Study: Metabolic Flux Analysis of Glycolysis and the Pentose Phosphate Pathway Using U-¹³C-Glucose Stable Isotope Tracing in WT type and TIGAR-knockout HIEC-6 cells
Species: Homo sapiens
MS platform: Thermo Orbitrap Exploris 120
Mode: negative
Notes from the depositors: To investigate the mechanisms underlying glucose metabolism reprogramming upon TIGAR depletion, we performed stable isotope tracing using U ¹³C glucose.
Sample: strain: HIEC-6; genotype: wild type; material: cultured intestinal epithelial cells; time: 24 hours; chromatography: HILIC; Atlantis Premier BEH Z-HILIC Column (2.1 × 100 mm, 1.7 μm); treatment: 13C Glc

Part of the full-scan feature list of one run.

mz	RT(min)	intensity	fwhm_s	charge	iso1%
120.0316	3.47	3.2e5	19	-	-
134.8647	3.47	9.2e5	8	-	-
102.0196	3.47	3.9e5	3	-	-
82.0298	3.47	2.3e5	4	-	-
132.8678	3.48	1.5e6	7	-	-
134.8662	3.48	5.9e5	8	-	-
836.0087	3.48	3.7e5	4	-	-
132.9002	3.48	2.1e6	1	-	-
162.8394	3.48	9.3e5	2	-	-
211.0726	3.48	3.0e5	4	-	-
72.9431	3.48	2.7e5	9	-	-
193.9791	3.48	2.7e5	8	-	-
84.9512	3.48	2.6e5	5	-	-
126.0310	3.48	2.1e5	10	-	-
158.9391	3.49	1.8e6	4	-	-
302.0517	3.49	6.0e5	7	-	-
100.9259	3.49	5.9e5	6	-	-
378.1492	3.49	4.7e5	8	-	-
70.9461	3.49	3.5e5	8	-	-
80.9652	3.49	3.2e5	4	-	-
97.9313	3.49	3.1e5	4	-	-
283.0299	3.50	5.1e5	4	-	-
373.1254	3.50	1.1e6	8	-	-
192.0336	3.50	9.0e5	3	1	21
84.0455	3.50	7.3e5	4	-	-
82.9541	3.50	6.8e5	7	-	-
146.8668	3.50	4.5e5	4	-	-
271.0393	3.50	2.8e5	4	-	-
118.9926	3.50	2.6e5	8	-	-
293.1759	3.50	2.3e5	3	-	-
105.0193	3.50	2.3e5	7	-	-
92.9280	3.51	2.1e6	5	-	-
379.1455	3.51	2.0e6	8	-	-
137.8919	3.51	2.0e6	4	-	-
94.9251	3.51	1.6e6	5	-	-
117.0194	3.51	1.0e6	7	-	-
73.0295	3.51	5.0e5	7	-	-
170.8333	3.51	4.6e5	7	-	-
132.0487	3.51	2.6e5	8	-	-
199.0724	3.51	2.5e5	5	-	-
129.8706	3.51	2.0e5	4	-	-
108.9019	3.51	1.8e6	1	-	-
240.0513	3.51	4.0e5	3	-	-
82.0298	3.51	3.5e5	4	-	-
319.0066	3.51	3.1e5	4	-	-
70.0298	3.51	3.1e5	4	-	-
112.9993	3.51	2.2e5	7	-	-
234.8023	3.51	2.0e5	4	-	-
299.0303	3.51	2.0e5	4	-	-
372.1290	3.51	3.4e5	4	-	-
289.0499	3.52	1.3e6	5	-	-
201.0710	3.52	9.2e5	9	-	-
116.0353	3.52	6.7e5	6	-	-
98.0247	3.52	5.5e5	6	-	-
324.0302	3.52	3.4e5	3	-	-
288.0536	3.52	3.2e5	4	-	-
327.0237	3.52	3.1e5	5	-	-
278.9814	3.52	2.7e5	4	-	-
96.9221	3.52	2.5e5	6	-	-
100.9336	3.52	2.2e5	3	-	-
228.9606	3.52	2.1e5	2	-	-
220.0930	3.52	2.1e6	3	-	-
203.0866	3.52	2.0e6	8	-	-
169.8314	3.52	1.9e6	7	-	-
227.9605	3.52	1.4e6	4	-	-
194.9058	3.52	1.1e6	3	-	-
325.0266	3.52	9.1e5	5	-	-
217.0830	3.52	8.3e5	2	-	-
142.0510	3.52	3.5e5	8	-	-
148.0526	3.52	2.6e5	3	-	-
378.1421	3.52	2.4e5	7	-	-
89.0244	3.53	1.8e6	7	-	-
170.8293	3.53	1.3e6	6	-	-
209.9500	3.53	4.8e5	4	-	-
195.0437	3.53	3.1e5	3	-	-
119.0349	3.53	2.7e5	2	-	-
316.7229	3.53	2.5e5	3	-	-
221.0445	3.53	2.2e5	2	-	-
236.7994	3.53	2.2e5	5	-	-
96.9696	3.53	9.4e5	7	-	-
146.0459	3.53	4.7e5	2	-	-
170.8322	3.53	4.7e5	6	-	-
178.8586	3.53	3.6e5	3	-	-
88.0404	3.53	3.4e5	8	-	-
114.9197	3.53	2.1e5	14	-	-
145.0619	3.53	2.0e5	2	-	-
223.0570	3.54	5.1e5	4	-	-
164.0717	3.54	4.5e5	11	-	-
180.8595	3.54	4.5e5	2	-	-
217.8539	3.54	3.8e5	4	-	-
216.8538	3.55	1.7e6	5	-	-
408.6266	3.55	3.7e5	3	-	-
172.8300	3.55	3.0e5	6	-	-
320.0623	3.55	2.2e5	5	-	-
177.8599	3.55	4.0e5	4	-	-
176.8593	3.55	2.5e5	4	-	-
182.8566	3.55	2.4e5	3	-	-
214.8593	3.55	2.3e5	5	-	-
1002.0838	3.56	6.9e5	3	-	-
480.5620	3.56	6.5e5	3	-	-
